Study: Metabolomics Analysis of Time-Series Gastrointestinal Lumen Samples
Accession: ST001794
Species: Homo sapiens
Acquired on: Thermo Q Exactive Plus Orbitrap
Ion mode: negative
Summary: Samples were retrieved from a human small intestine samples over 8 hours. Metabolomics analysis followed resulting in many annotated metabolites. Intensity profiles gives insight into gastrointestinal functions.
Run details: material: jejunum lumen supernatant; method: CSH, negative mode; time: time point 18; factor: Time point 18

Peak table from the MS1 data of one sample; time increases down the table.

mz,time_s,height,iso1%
393.2969,227,2.9e5,39
409.2773,227,1.0e5,-
407.2818,227,2.5e5,-
297.1518,227,6.2e4,-
212.0515,228,2.2e5,-
212.0993,228,1.8e5,-
220.0189,228,1.4e5,-
794.5072,228,4.9e5,51
118.0282,228,1.4e5,-
415.3054,229,8.6e4,-
211.2261,230,2.1e5,-
396.8749,230,8.3e4,-
764.5485,230,1.0e5,-
556.8550,230,9.9e4,-
387.0247,230,1.1e5,-
211.0659,230,8.7e4,-
370.8671,231,1.7e5,-
213.0215,231,1.4e5,-
215.0814,231,1.1e5,-
135.0340,232,1.9e5,-
116.0238,232,1.3e5,-
778.5129,233,2.8e5,41
292.8903,233,2.8e5,-
336.9630,234,1.3e5,-
440.9475,234,1.0e5,-
116.9708,234,2.1e5,-
507.3739,235,1.4e5,-
474.8520,235,9.7e4,-
212.1025,236,1.1e5,-
213.1353,236,1.3e5,-
284.9893,236,1.2e5,-
391.3023,236,6.3e4,-
286.9108,237,6.7e5,-
209.0032,237,1.3e5,-
212.1218,237,1.1e5,-
470.2669,237,1.0e5,-
213.1324,237,1.3e5,-
447.2169,237,1.1e5,-
212.0959,238,2.4e5,-
215.0809,238,1.2e5,-
